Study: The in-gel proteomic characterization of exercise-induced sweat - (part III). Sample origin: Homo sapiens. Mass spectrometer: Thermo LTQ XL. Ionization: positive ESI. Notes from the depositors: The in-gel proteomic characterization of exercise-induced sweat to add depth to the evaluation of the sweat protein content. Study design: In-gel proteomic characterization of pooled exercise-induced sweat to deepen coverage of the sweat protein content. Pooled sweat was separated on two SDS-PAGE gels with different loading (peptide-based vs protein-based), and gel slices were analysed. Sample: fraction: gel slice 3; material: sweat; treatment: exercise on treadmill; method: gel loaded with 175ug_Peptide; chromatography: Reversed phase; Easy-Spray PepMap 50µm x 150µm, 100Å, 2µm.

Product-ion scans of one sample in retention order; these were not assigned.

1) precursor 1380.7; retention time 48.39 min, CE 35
710.5,100 825.5,6 1121.8,7 1196.6,13 1201.8,5 1306.8,6 1307.5,8 1332.6,4 1338.8,5 1344.5,8 1345.7,19 1362.0,15 1362.7,42 1363.7,48

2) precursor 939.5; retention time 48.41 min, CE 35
710.5,100 902.3,9 917.0,6 920.7,6 921.7,10 922.6,29

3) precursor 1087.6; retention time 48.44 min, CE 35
368.1,6 481.3,12 582.3,4 710.5,6 727.5,17 728.5,100 840.4,18 843.6,5 941.4,8 1069.6,11 1070.6,4

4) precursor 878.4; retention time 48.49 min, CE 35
438.3,4 480.3,5 536.4,4 551.3,11 579.3,6 591.3,4 648.3,4 650.5,6 651.4,6 664.4,12 666.3,8 692.6,7 741.3,6 747.4,6 748.4,5 749.4,7 761.4,16 762.4,4 763.4,12 764.6,12 765.4,51 779.4,12 832.4,6 833.4,21 834.5,5 842.7,4 843.5,15 849.7,9 850.5,57 859.5,24 860.5,87 861.4,100

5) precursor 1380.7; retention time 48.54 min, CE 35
693.5,6 710.4,100 825.6,4 836.8,5 922.6,9 1041.4,4 1121.5,7 1139.8,5 1196.7,14 1307.3,17 1343.7,6 1345.1,13 1346.0,14 1346.8,5 1350.7,5 1361.7,7 1362.7,63 1363.8,52

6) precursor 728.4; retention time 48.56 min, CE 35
240.2,8 257.2,6 322.0,6 350.3,12 351.0,6 360.1,8 361.2,14 368.2,86 369.4,10 393.1,21 436.3,9 453.3,28 464.3,16 471.3,12 472.3,9 481.2,71 489.2,12 493.8,8 547.2,8 554.4,6 560.4,29 564.3,35 565.3,6 582.5,23 599.3,11 600.3,16 631.4,7 634.9,6 641.4,7 683.8,8 684.8,7 692.0,7 693.1,9 709.7,28 710.5,100 711.4,32

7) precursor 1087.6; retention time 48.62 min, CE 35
368.1,6 481.3,14 582.3,4 710.5,7 727.5,14 728.4,100 840.5,18 843.5,5 941.5,8 1069.0,5 1069.7,9 1070.7,5

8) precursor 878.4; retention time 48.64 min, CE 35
480.4,5 551.3,14 579.4,7 650.4,7 651.3,5 664.4,12 666.5,6 692.5,10 733.4,5 741.4,4 748.4,7 749.5,6 761.4,15 762.3,5 763.4,10 764.7,18 765.4,48 779.4,14 832.7,8 833.5,18 834.6,5 842.7,6 843.5,17 849.9,17 850.6,53 859.6,19 860.5,100 861.5,100

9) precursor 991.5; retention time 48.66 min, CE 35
480.3,5 481.5,5 551.4,10 647.5,5 664.4,7 692.5,5 728.4,54 729.5,17 743.4,9 761.3,9 763.5,11 764.6,7 777.6,12 805.6,8 832.3,6 844.5,6 859.8,7 860.4,15 861.4,8 862.5,11 874.5,7 876.5,12 877.5,25 878.4,78 892.6,17 945.8,12 946.6,22 947.6,5 954.7,5 955.6,8 956.5,14 962.9,29 963.7,40 972.7,50 973.6,100 974.6,92

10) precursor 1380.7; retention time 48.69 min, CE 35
710.5,100 1139.6,5 1196.6,16 1203.7,6 1216.1,7 1270.7,9 1271.8,6 1306.8,5 1307.5,27 1332.6,5 1344.2,9 1345.3,13 1346.0,14 1350.3,7 1358.8,5 1362.6,61 1363.7,44

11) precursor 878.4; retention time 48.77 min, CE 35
480.3,5 536.3,4 550.8,4 551.5,11 579.4,7 647.3,4 648.2,5 650.3,9 651.3,6 664.4,11 666.4,6 692.5,10 733.4,4 737.4,4 741.5,7 746.4,6 747.3,6 748.3,6 749.5,5 761.4,19 762.4,6 763.6,11 764.9,24 765.5,48 779.4,17 831.8,4 832.7,9 833.5,23 834.6,5 842.4,9 843.4,16 849.8,15 850.5,64 860.0,54 860.7,96 861.5,100

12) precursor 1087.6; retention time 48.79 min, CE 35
368.2,7 481.3,12 710.5,6 727.3,12 728.5,100 840.4,17 843.5,6 923.6,5 941.5,6 959.5,4 1068.9,4 1069.6,12 1070.6,7

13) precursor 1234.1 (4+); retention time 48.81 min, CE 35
1029.6,4 1119.7,5 1120.7,8 1124.7,40 1161.3,100 1162.3,8 1201.7,11 1215.7,9 1216.6,9 1217.3,4 1250.4,5 1372.2,21 1377.5,24 1426.3,50 1547.9,7

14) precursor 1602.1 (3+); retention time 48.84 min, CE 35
1054.7,5 1173.9,11 1201.7,6 1202.3,5 1269.5,5 1317.9,5 1323.9,8 1372.3,7 1377.9,26 1426.1,18 1431.2,9 1432.0,31 1445.2,4 1480.6,24 1493.7,5 1499.5,27 1542.2,8 1547.5,13 1548.3,28 1553.0,18 1553.6,100 1692.2,6 1741.6,6 1785.2,4 1793.2,4 1801.8,16 1802.7,51 1857.0,5 1866.3,5 1875.2,35 1875.9,27 1903.6,5 1976.5,4 1984.6,5

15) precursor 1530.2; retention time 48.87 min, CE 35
793.9,12 827.6,11 1054.5,14 1057.5,12 1058.8,12 1137.9,21 1170.2,16 1234.4,13 1250.2,15 1269.7,16 1271.7,11 1298.8,13 1326.8,12 1337.9,11 1343.9,32 1383.0,16 1384.1,100 1409.1,19 1416.4,20 1420.7,33 1429.6,12 1432.3,21 1445.7,11 1456.8,99 1457.6,25 1459.0,12 1476.4,15 1493.5,13 1495.8,13 1503.6,14 1511.6,76 1512.8,10

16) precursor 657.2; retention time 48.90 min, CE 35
204.1,45 274.1,16 292.0,16 365.5,16 366.2,100 637.9,5 638.7,16 639.5,14 640.5,4

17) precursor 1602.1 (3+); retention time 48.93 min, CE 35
1173.9,17 1201.9,23 1269.7,14 1318.0,7 1323.8,16 1372.0,8 1377.7,44 1414.2,7 1426.2,28 1431.5,35 1432.1,6 1445.3,9 1480.4,35 1499.2,48 1500.3,6 1547.3,13 1548.0,52 1553.0,74 1553.7,100 1555.4,8 1692.1,16 1700.6,13 1742.2,6 1784.4,6 1793.7,10 1801.6,7 1802.3,95 1848.3,6 1857.1,7 1866.2,6 1874.7,12 1875.3,68 1876.0,7 1903.4,7 1976.6,14 1984.8,7

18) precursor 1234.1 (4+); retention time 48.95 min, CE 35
1070.0,6 1120.8,6 1124.9,26 1161.3,100 1197.5,5 1201.9,12 1216.0,6 1250.6,7 1323.7,7 1372.3,18 1377.2,9 1377.9,18 1426.3,82 1548.0,8

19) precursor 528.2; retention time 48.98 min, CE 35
167.9,12 186.1,12 203.5,6 204.2,77 299.1,5 360.2,58 365.9,85 385.3,6 391.2,5 413.2,13 414.2,60 415.2,12 434.0,9 434.9,10 438.3,10 455.5,12 456.1,73 464.9,6 468.3,10 469.1,6 480.7,6 481.9,10 483.1,12 483.8,7 484.9,7 489.9,9 491.0,11 492.1,16 499.4,19 500.3,20 507.9,7 509.3,51 510.1,100 511.1,31 518.3,6 519.1,13

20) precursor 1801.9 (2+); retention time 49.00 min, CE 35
853.5,14 992.4,21 1054.6,48 1055.6,12 1170.7,10 1239.6,11 1257.6,92 1258.7,38 1334.7,15 1431.7,20 1432.8,18 1449.7,100 1450.7,36 1661.7,12 1670.9,10 1674.8,11 1683.1,47 1691.8,47 1692.6,41 1700.2,10 1701.0,71 1724.1,13 1724.8,11 1733.0,23 1733.9,17 1742.3,61 1763.0,27 1766.2,23 1766.9,14 1771.9,24 1772.9,19 1774.2,12 1775.5,41 1776.4,12 1784.1,44 1784.9,15

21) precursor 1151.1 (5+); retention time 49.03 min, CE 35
742.9,11 787.6,13 801.3,12 882.5,12 962.5,22 963.7,11 1004.3,15 1014.8,12 1036.8,10 1052.0,11 1074.4,21 1077.4,23 1087.0,12 1093.4,10 1094.1,14 1105.2,13 1108.2,15 1111.2,15 1113.8,14 1114.6,10 1115.5,18 1117.0,18 1122.7,17 1128.9,12 1129.6,28 1130.7,14 1132.5,67 1133.5,100 1134.2,37 1134.8,25 1136.6,22 1250.5,17 1349.5,16 1421.1,24 1453.6,10 1540.1,10

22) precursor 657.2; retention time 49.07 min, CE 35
204.0,35 274.1,14 292.1,14 366.1,100 638.5,9 639.2,16

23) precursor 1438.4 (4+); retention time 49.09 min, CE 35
1201.7,13 1250.5,10 1256.4,16 1293.0,100 1294.2,4 1329.3,5 1365.8,69 1548.0,23 1553.3,10 1602.0,63 1699.0,9 1723.6,12

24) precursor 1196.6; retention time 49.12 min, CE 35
693.5,4 710.5,100 825.6,6 1122.1,4 1128.4,6 1134.2,5 1160.6,5 1161.7,6 1166.6,5 1177.9,8 1178.7,44 1179.6,44

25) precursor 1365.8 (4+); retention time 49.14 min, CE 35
1201.9,15 1250.6,14 1252.8,7 1256.7,25 1293.2,95 1294.3,7 1480.4,4 1499.5,8 1548.2,32 1553.0,7 1553.7,17 1602.2,100

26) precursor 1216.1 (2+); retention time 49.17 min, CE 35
509.2,33 608.3,37 710.4,18 939.6,22 1051.4,9 1052.5,13 1094.5,11 1102.5,14 1121.8,9 1122.6,11 1139.6,13 1175.7,17 1179.6,12 1195.7,13 1196.7,49 1197.7,33 1198.8,23 1202.0,26 1202.8,17 1292.5,15 1309.7,17 1323.8,9 1380.8,27 1381.9,14 1445.4,18 1474.5,11 1491.3,14 1492.1,9 1499.6,40 1508.8,10 1655.9,10 1721.7,10 1806.2,9 1807.2,10 1824.0,100 1825.0,75

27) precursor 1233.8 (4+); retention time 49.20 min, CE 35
1070.2,8 1120.9,8 1124.8,30 1161.4,100 1162.4,6 1201.8,6 1202.6,7 1215.7,6 1216.6,5 1250.6,8 1323.6,5 1372.2,13 1377.8,23 1426.0,23 1426.7,39 1548.1,6

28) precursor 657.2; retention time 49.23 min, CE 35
204.1,38 274.1,14 292.0,11 366.1,100 562.8,4 620.9,6 637.9,5 638.8,18 639.6,10

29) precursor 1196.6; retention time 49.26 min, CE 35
452.4,5 710.4,100 825.4,4 1121.7,5 1134.4,5 1160.6,5 1161.6,8 1166.7,6 1177.6,5 1178.6,56 1179.7,35

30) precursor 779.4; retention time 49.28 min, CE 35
347.2,7 437.3,12 480.2,29 514.3,8 533.3,7 534.3,19 551.3,43 552.3,7 591.2,8 599.5,5 601.4,10 609.4,6 618.7,6 619.4,6 627.6,5 631.3,7 646.4,9 647.3,16 648.3,12 649.3,9 658.1,12 664.4,50 666.2,54 690.4,9 707.4,9 714.4,6 733.4,13 734.3,20 742.6,5 743.6,10 744.4,22 751.5,41 758.4,14 760.8,25 761.6,100 762.4,98
